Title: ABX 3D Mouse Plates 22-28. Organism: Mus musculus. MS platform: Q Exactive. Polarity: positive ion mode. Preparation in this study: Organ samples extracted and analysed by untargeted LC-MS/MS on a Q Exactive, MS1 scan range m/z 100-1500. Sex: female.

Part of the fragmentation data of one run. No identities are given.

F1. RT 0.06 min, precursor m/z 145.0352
84.9598 | 12
97.0077 | 4
103.9554 | 2
104.0085 | 6
118.9673 | 4
121.9662 | 22
122.0192 | 100
126.9552 | 3

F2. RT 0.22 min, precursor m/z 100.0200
56.0500 | 4
58.9331 | 3
58.9983 | 56
59.9410 | 7
59.9991 | 5
77.0086 | 32
78.0094 | 2
82.0139 | 100
83.0144 | 7
84.0809 | 32
88.0044 | 3
95.0189 | 4

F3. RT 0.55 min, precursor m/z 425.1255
70.0654 | 4
149.0144 | 2
164.0020 | 7
197.0439 | 8
198.0531 | 2
207.0811 | 3
322.0620 | 53
322.0995 | 2
323.0629 | 5
338.0566 | 100
339.0581 | 12
351.0881 | 6
425.1262 | 14

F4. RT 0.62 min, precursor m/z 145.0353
72.0811 | 16
84.9597 | 11
86.0060 | 14
97.0078 | 7
104.0087 | 5
112.1120 | 4
121.9661 | 7
122.0192 | 100

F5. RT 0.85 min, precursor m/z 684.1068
97.0282 | 13
140.8971 | 5
152.0570 | 100
227.0321 | 27
227.0679 | 8
270.2083 | 7
368.2968 | 7
511.5509 | 7
613.2292 | 7

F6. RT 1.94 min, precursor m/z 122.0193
60.9869 | 4
62.9294 | 2
72.9375 | 1
78.9972 | 5
80.0497 | 1
80.9453 | 4
80.9930 | 1
95.0491 | 1
96.0443 | 1
97.0077 | 19
99.0032 | 5
100.0243 | 2
104.0085 | 5
116.9663 | 4
120.0240 | 1
122.0192 | 100

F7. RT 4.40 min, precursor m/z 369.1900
58.0712 | 3
59.9102 | 3
193.8501 | 4
201.8076 | 4
229.0750 | 42
241.1106 | 5
247.0867 | 5
251.0947 | 6
269.1063 | 40
287.1157 | 5
317.3303 | 4
333.1742 | 28
351.1815 | 37
369.1944 | 100

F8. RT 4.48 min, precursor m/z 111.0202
70.9421 | 43
70.9582 | 7
77.9990 | 10
78.9993 | 2
87.0041 | 45
88.0043 | 100
88.9524 | 14
89.0021 | 22
96.0094 | 2
97.0096 | 36
98.0073 | 7

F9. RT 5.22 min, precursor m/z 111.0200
70.9421 | 18
70.9581 | 4
77.9989 | 10
78.9991 | 4
87.0041 | 37
88.0043 | 100
88.9524 | 6
89.0020 | 23
96.0092 | 2
97.0095 | 31
98.0073 | 7

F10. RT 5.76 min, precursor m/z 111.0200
70.9421 | 11
70.9581 | 3
77.9990 | 6
78.9991 | 4
87.0041 | 28
88.0043 | 100
88.9524 | 4
89.0020 | 23
97.0096 | 31
98.0072 | 7

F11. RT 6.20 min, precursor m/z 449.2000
54.0466 | 3
68.0443 | 4
81.9852 | 3
136.9314 | 22
142.0208 | 4
154.9419 | 53
172.9525 | 41
190.9624 | 5
192.9570 | 8
210.9686 | 43
228.9786 | 26
246.9903 | 5
273.0806 | 4
393.1702 | 7
431.1855 | 8
449.1977 | 100

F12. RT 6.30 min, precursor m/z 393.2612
57.0704 | 6
155.0103 | 10
174.9204 | 5
282.1017 | 6
292.0869 | 6
393.2611 | 100

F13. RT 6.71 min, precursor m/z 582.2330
57.0704 | 3
60.0448 | 2
71.0858 | 4
105.9798 | 3
106.0498 | 2
155.0108 | 10
185.9461 | 18
203.9567 | 4
227.9357 | 8
228.9402 | 14
229.9363 | 33
239.9574 | 2
241.9721 | 22
283.9615 | 2
285.9622 | 100
303.9727 | 3
315.9717 | 7
341.3055 | 8
373.7002 | 2
514.7834 | 2
552.2219 | 3

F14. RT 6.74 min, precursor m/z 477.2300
98.9844 | 6
136.9311 | 58
136.9998 | 21
154.9419 | 78
155.0105 | 18
172.9522 | 63
190.9628 | 5
192.9576 | 21
210.9681 | 56
228.9785 | 45
340.2919 | 8
421.2059 | 6
459.2182 | 26
477.2293 | 100

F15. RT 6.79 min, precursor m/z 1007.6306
57.0703 | 2
62.0604 | 20
86.0965 | 2
88.0394 | 3
95.0857 | 2
106.0493 | 2
155.0100 | 7
310.3102 | 8
341.3052 | 100
342.3089 | 8
421.2722 | 6
464.3128 | 17
482.3232 | 13

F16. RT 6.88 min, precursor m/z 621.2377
181.9293 | 9
183.9454 | 6
184.0736 | 40
193.9299 | 6
226.9381 | 12
227.9352 | 81
237.9334 | 11
239.9481 | 8
282.9631 | 6
283.9613 | 100
308.9694 | 37
313.9724 | 10
326.9797 | 27
341.3057 | 8
350.2124 | 5
541.2205 | 6
550.2239 | 24

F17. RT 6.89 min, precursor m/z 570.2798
71.0859 | 7
80.0806 | 5
124.9376 | 36
142.9999 | 5
153.9605 | 5
184.0732 | 6
214.9900 | 6
216.9857 | 12
234.9966 | 24
247.9223 | 7
280.2157 | 5
282.8721 | 6
465.2362 | 100
466.2391 | 7
483.2459 | 58
508.7572 | 7
542.1299 | 9

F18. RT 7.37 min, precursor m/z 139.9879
57.9353 | 17
74.0967 | 3
98.9613 | 10
116.9719 | 100
139.9879 | 5

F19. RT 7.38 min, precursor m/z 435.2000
112.9999 | 17
116.9845 | 8
131.0005 | 20
140.9844 | 25
143.0000 | 8
145.0159 | 13
155.0007 | 8
157.0159 | 29
167.0000 | 8
169.0157 | 18
169.0276 | 8
171.0317 | 19
177.0207 | 17
183.0320 | 17
185.0104 | 14
189.0051 | 16
191.0366 | 19
215.0213 | 21
229.0004 | 19
243.0161 | 46
245.0315 | 20
257.0312 | 28
259.0467 | 16
283.0471 | 20
285.0631 | 23
297.0623 | 19
360.1695 | 16
435.2040 | 100

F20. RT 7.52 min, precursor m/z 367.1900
116.9721 | 44
116.9844 | 25
131.0004 | 19
140.0002 | 9
143.0006 | 11
145.0158 | 20
156.9798 | 8
157.0162 | 14
158.9954 | 35
159.0317 | 7
167.0370 | 8
170.9955 | 20
173.0111 | 56
174.9901 | 63
177.0059 | 31
181.0526 | 18
185.0108 | 20
187.0268 | 16
189.0058 | 59
191.0210 | 14
199.0268 | 15
203.0214 | 16
285.1354 | 25
303.1464 | 100
304.1494 | 8
321.1570 | 51
326.1633 | 11
339.1685 | 11

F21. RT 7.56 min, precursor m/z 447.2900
73.0471 | 8
98.9843 | 24
154.8135 | 6
155.0108 | 64
183.0416 | 100
201.8207 | 6

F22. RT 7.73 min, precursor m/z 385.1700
131.0004 | 16
140.9846 | 39
143.0002 | 19
155.0005 | 15
157.0159 | 12
167.0001 | 18
169.0158 | 15
170.9951 | 36
174.9901 | 44
177.0207 | 14
185.0109 | 29
186.9901 | 17
189.0058 | 100
190.9988 | 16
191.0368 | 11
197.0113 | 18
201.0054 | 12
203.0207 | 18
209.0105 | 18
211.0266 | 28
215.0200 | 18
223.0268 | 18
229.0557 | 11
235.0264 | 11
237.0420 | 12
249.0415 | 11
275.0576 | 12
385.1676 | 98

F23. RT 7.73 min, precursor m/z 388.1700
132.9957 | 11
142.9802 | 23
144.9955 | 18
156.9957 | 9
159.0116 | 20
171.0118 | 8
172.9899 | 33
174.9879 | 7
176.9854 | 36
179.0159 | 7
183.0111 | 8
185.0268 | 8
187.0070 | 25
188.9854 | 18
191.0009 | 100
192.0027 | 11
192.9971 | 19
199.0061 | 8
205.0165 | 18
207.0111 | 9
209.0274 | 8
211.0064 | 10
213.0223 | 20
217.0166 | 20
221.0640 | 7
225.0213 | 20
239.0376 | 9
388.1644 | 34

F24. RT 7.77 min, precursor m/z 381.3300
59.0030 | 2
85.9284 | 2
101.1384 | 2
129.0482 | 19
131.0267 | 2
145.0429 | 20
344.7766 | 2
363.3175 | 3
381.3298 | 100

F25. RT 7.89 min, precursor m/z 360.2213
56.9653 | 3
319.1945 | 100
320.1979 | 10
337.2050 | 57
338.2097 | 6
360.2192 | 5

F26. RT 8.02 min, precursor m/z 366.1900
53.0715 | 4
60.0834 | 5
118.0614 | 6
131.0002 | 11
167.0373 | 8
170.9957 | 30
174.9902 | 41
181.0520 | 13
185.0108 | 63
189.0060 | 100
195.0681 | 8
199.0266 | 39
203.0208 | 61
213.0422 | 8
217.0366 | 8
239.0582 | 10
323.1491 | 11
325.1670 | 47

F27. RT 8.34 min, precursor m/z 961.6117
131.0003 | 13
144.9957 | 9
157.0159 | 12
167.0368 | 11
170.9955 | 27
171.0322 | 11
174.9902 | 49
176.9857 | 25
181.0527 | 12
183.0485 | 11
185.0107 | 74
187.0067 | 34
189.0056 | 100
190.0095 | 9
191.0009 | 44
195.0681 | 11
199.0268 | 50
201.0213 | 41
203.0215 | 70
205.0173 | 31
213.0420 | 11
298.9891 | 11
313.0046 | 11
337.1679 | 12
339.1830 | 44
340.1843 | 28
341.0359 | 11
341.1797 | 25

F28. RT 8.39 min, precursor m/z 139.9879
57.9353 | 18
74.0967 | 7
98.9613 | 11
116.9719 | 100
139.9879 | 5

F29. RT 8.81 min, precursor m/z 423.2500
116.9718 | 34
116.9842 | 28
131.0000 | 24
143.0004 | 14
145.0157 | 25
157.0160 | 16
158.9955 | 41
167.0368 | 17
170.9948 | 25
171.0313 | 7
173.0110 | 62
174.9902 | 89
177.0055 | 48
181.0523 | 25
185.0111 | 27
187.0264 | 31
189.0056 | 100
191.0215 | 17
195.0682 | 23
199.0267 | 18
203.0209 | 30
213.0414 | 7
341.1984 | 70
342.2017 | 15
359.2094 | 96
360.2122 | 13
377.2202 | 42
382.2257 | 13

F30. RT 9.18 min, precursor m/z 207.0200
115.9642 | 100
116.9717 | 4
133.9747 | 22
148.0871 | 3
156.9909 | 6
165.1135 | 6
165.9910 | 9
184.0020 | 12

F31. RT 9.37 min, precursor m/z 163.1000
69.0852 | 3
72.9374 | 24
75.0272 | 2
90.9478 | 6
105.0336 | 11
113.9638 | 88
121.0760 | 3
122.0712 | 6
131.9746 | 27
136.0865 | 3
140.0827 | 3
163.0978 | 100

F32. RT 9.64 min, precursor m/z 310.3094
53.0790 | 3
55.9596 | 3
71.8856 | 3
106.0634 | 4
123.1410 | 4
138.0934 | 4
142.9551 | 4
160.9649 | 5
246.9774 | 32
251.8858 | 4
264.9877 | 8
310.3090 | 100

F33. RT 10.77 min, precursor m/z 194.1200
58.0656 | 15
79.9286 | 6
135.0442 | 55
184.9783 | 6
194.1165 | 100

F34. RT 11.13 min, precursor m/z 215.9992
87.9771 | 100
173.9886 | 45

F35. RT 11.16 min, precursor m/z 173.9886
102.8735 | 23
118.0649 | 29
118.9673 | 100
132.0808 | 38

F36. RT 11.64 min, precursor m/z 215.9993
87.9771 | 100
149.8560 | 5
173.9889 | 41
177.0865 | 3
202.1703 | 3

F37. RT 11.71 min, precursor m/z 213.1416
65.9618 | 3
108.9216 | 3
129.0478 | 14
131.0185 | 4
131.0272 | 8
145.0429 | 28
195.1312 | 15
197.1106 | 6
213.1417 | 100
